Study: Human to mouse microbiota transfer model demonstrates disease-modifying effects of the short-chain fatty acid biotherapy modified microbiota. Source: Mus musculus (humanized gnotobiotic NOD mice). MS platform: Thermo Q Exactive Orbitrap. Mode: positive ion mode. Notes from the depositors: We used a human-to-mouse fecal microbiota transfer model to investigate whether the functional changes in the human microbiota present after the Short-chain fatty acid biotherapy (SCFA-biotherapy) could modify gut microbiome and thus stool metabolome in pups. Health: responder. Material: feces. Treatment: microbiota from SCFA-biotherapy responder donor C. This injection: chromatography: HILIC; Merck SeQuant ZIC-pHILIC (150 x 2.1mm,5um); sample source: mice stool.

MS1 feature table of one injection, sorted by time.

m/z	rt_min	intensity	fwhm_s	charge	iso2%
239.139	8.13	5.1e6	23	-	-
150.092	8.13	3.9e6	16	-	-
328.138	8.13	2.7e6	73	-	-
260.078	8.13	1.9e6	18	-	-
397.171	8.13	1.1e6	9	-	-
228.135	8.14	2.7e6	18	-	-
250.129	8.14	2.0e6	15	-	-
257.102	8.14	1.9e6	23	-	-
268.130	8.14	1.3e6	6	-	-
187.072	8.14	1.1e6	11	-	-
389.170	8.14	1.1e6	8	-	-
228.123	8.16	5.0e6	54	-	-
187.128	8.16	3.2e6	15	-	-
168.066	8.16	2.4e6	28	-	-
414.170	8.16	1.1e6	15	-	-
360.192	8.17	2.2e6	41	-	-
186.113	8.17	1.3e6	24	-	-
300.158	8.17	1.2e6	20	-	-
367.164	8.17	1.1e6	13	-	-
442.192	8.17	1.1e6	5	-	-
313.119	8.19	4.9e6	15	-	-
377.145	8.19	2.0e6	20	-	-
266.124	8.19	1.2e6	15	-	-
404.182	8.19	1.2e6	25	-	-
346.176	8.20	5.4e6	19	1	-
304.165	8.20	3.2e6	15	-	-
351.154	8.20	2.9e6	23	-	-
301.176	8.20	2.3e6	48	-	-
478.239	8.20	1.7e6	32	-	-
399.178	8.20	1.3e6	13	-	-
228.098	8.22	5.0e6	15	-	-
159.085	8.22	3.7e6	43	-	-
344.133	8.22	3.5e6	27	-	-
222.098	8.22	1.6e6	21	-	-
201.087	8.22	1.3e6	48	-	-
441.186	8.23	3.6e6	43	-	-
322.213	8.23	3.5e6	63	-	-
264.086	8.23	1.7e6	47	-	-
243.107	8.23	1.5e6	35	-	-
270.154	8.23	1.5e6	29	-	-
209.129	8.23	1.2e6	43	-	-
254.114	8.25	2.3e6	50	-	-
335.173	8.25	2.3e6	16	-	-
355.150	8.25	1.9e6	73	-	-
205.098	8.25	1.4e6	72	-	-
205.119	8.25	1.2e6	12	-	-
334.213	8.25	1.1e6	15	-	-
133.032	8.26	3.5e6	15	-	-
322.177	8.26	2.4e6	16	-	-
259.075	8.26	1.8e6	28	-	-
274.092	8.26	1.5e6	40	-	-
220.097	8.26	1.3e6	23	-	-
247.108	8.28	1.7e6	25	-	-
402.150	8.28	1.6e6	7	-	-
296.163	8.28	1.6e6	50	-	-
246.113	8.28	1.4e6	14	-	-
375.174	8.29	3.0e6	16	-	-
248.103	8.29	2.2e6	40	-	-
255.097	8.29	2.2e6	32	-	-
368.134	8.29	1.7e6	39	-	-
409.212	8.29	1.5e6	15	-	-
273.109	8.29	1.5e6	17	-	-
278.160	8.29	1.4e6	26	-	-
295.150	8.29	1.2e6	12	-	-
371.197	8.31	2.6e6	25	-	-
338.171	8.31	2.0e6	46	-	-
264.145	8.31	1.7e6	23	-	-
331.167	8.31	1.6e6	20	-	-
258.080	8.31	1.4e6	24	-	-
324.204	8.31	1.1e6	11	-	-
178.074	8.31	1.1e6	6	-	-
276.145	8.32	3.5e6	45	-	-
219.106	8.32	1.8e6	30	-	-
397.171	8.32	1.5e6	45	-	-
305.125	8.32	1.1e6	23	-	-
194.082	8.34	4.8e6	42	1	-
298.149	8.34	4.7e6	53	-	-
307.202	8.34	3.4e6	34	-	-
200.103	8.34	2.7e6	18	-	-
442.190	8.34	1.2e6	7	-	-
229.143	8.34	1.1e6	9	-	-
182.118	8.35	2.6e6	15	-	-
263.139	8.35	1.9e6	26	-	-
479.250	8.35	1.5e6	18	-	-
421.245	8.35	1.1e6	9	-	-
311.103	8.37	5.8e6	15	-	-
287.160	8.37	2.8e6	108	-	-
373.233	8.37	1.5e6	51	-	-
157.086	8.37	1.1e6	32	-	-
219.087	8.38	5.1e6	17	-	-
284.112	8.38	3.6e6	69	-	-
380.194	8.38	2.1e6	20	-	-
357.166	8.38	1.9e6	46	-	-
112.076	8.38	1.8e6	53	-	-
336.156	8.38	1.8e6	17	-	-
187.061	8.38	1.5e6	20	-	-
300.157	8.38	1.1e6	9	-	-
227.092	8.38	1.1e6	15	-	-
202.144	8.38	1.1e6	9	-	-
306.119	8.40	2.7e6	22	-	-
361.285	8.40	1.3e6	31	-	-
268.140	8.40	1.2e6	10	-	-
249.089	8.40	1.2e6	14	-	-
364.160	8.40	1.1e6	8	-	-
341.263	8.40	1.1e6	25	-	-
319.202	8.41	2.4e6	18	-	-
354.214	8.41	1.8e6	17	-	-
356.133	8.41	1.4e6	57	-	-
245.123	8.41	1.3e6	35	-	-
226.083	8.41	1.2e6	28	-	-
317.170	8.43	3.6e6	34	-	-
401.115	8.43	3.0e6	13	-	-
236.128	8.43	1.6e6	62	-	-
578.330	8.43	1.5e6	43	-	-
206.049	8.43	1.4e6	16	-	-
144.982	8.43	1.3e6	91	-	-
399.179	8.43	1.2e6	5	-	-
274.141	8.43	1.1e6	7	-	-
225.076	8.43	1.1e6	55	-	-
178.107	8.44	4.3e6	19	-	-
309.144	8.44	3.7e6	73	-	-
274.188	8.44	1.1e6	12	-	-
209.056	8.46	1.2e6	15	-	-
194.093	8.46	1.1e6	11	-	-
169.061	8.47	2.3e6	15	-	-
332.198	8.47	1.5e6	45	-	-
141.114	8.47	1.2e6	44	-	-
258.109	8.49	3.6e6	16	-	-
152.035	8.49	2.7e6	14	-	-
356.182	8.49	1.2e6	35	-	-
291.107	8.49	1.1e6	21	-	-
152.071	8.50	4.9e6	15	-	-
385.142	8.50	2.8e6	30	-	-
342.118	8.50	1.9e6	67	-	-
303.171	8.50	1.6e6	45	-	-
283.079	8.50	1.6e6	42	-	-
143.082	8.50	1.2e6	27	-	-
114.055	8.50	1.1e6	7	-	-
268.081	8.52	1.7e6	35	-	-
238.083	8.52	1.6e6	30	-	-
296.149	8.52	1.6e6	21	-	-
235.102	8.52	1.6e6	10	-	-
166.087	8.52	1.4e6	19	-	-
386.144	8.52	1.4e6	121	-	-
229.082	8.52	1.1e6	10	-	-
166.050	8.52	1.1e6	9	-	-
260.161	8.53	2.3e6	56	-	-
302.160	8.53	1.2e6	23	-	-
243.087	8.55	5.8e6	21	-	-
252.098	8.55	2.5e6	16	-	-
173.093	8.55	1.6e6	33	-	-
308.161	8.55	1.2e6	10	-	-
341.135	8.55	1.1e6	15	-	-
337.212	8.56	2.5e6	19	-	-
268.130	8.56	2.4e6	17	-	-
305.124	8.56	1.4e6	15	-	-
189.096	8.56	1.3e6	26	-	-
309.181	8.56	1.3e6	25	-	-
454.236	8.58	1.7e6	48	-	-
359.161	8.58	1.6e6	34	-	-
396.128	8.58	1.1e6	23	-	-
301.139	8.59	3.0e6	54	-	-
250.094	8.59	2.9e6	20	-	-
338.183	8.59	2.4e6	15	-	-
433.199	8.59	2.1e6	25	-	-
232.108	8.59	1.9e6	20	-	-
388.160	8.59	1.8e6	106	-	-
329.183	8.59	1.3e6	30	-	-
343.162	8.61	1.6e6	16	-	-
263.113	8.62	1.4e6	21	-	-
305.150	8.62	1.3e6	27	-	-
284.162	8.64	2.0e6	25	-	-
309.108	8.64	1.3e6	24	-	-
369.202	8.64	1.2e6	16	-	-
289.118	8.66	3.8e6	17	-	-
318.155	8.66	2.5e6	22	-	-
321.144	8.66	2.5e6	35	-	-
399.188	8.66	2.4e6	14	-	-
280.140	8.66	2.2e6	23	-	-
335.124	8.66	1.7e6	81	-	-
376.195	8.66	1.7e6	22	-	-
289.093	8.67	3.4e6	16	-	-
259.202	8.67	2.2e6	17	-	-
218.049	8.67	1.9e6	16	-	-
172.108	8.67	1.9e6	14	-	-
246.145	8.67	1.7e6	36	-	-
266.187	8.67	1.7e6	15	-	-
369.141	8.67	1.6e6	17	-	-
306.134	8.67	1.3e6	24	-	-
170.092	8.69	3.5e6	16	-	-
231.106	8.69	3.3e6	19	-	-
184.061	8.69	2.7e6	21	-	-
179.082	8.69	1.7e6	21	-	-
285.095	8.69	1.2e6	20	-	-
340.188	8.69	1.1e6	35	-	-
118.086	8.69	1.1e6	26	-	-
280.155	8.69	1.1e6	27	-	-
164.092	8.70	5.0e6	15	-	-
216.098	8.70	2.7e6	13	-	-
346.213	8.70	1.7e6	12	-	-
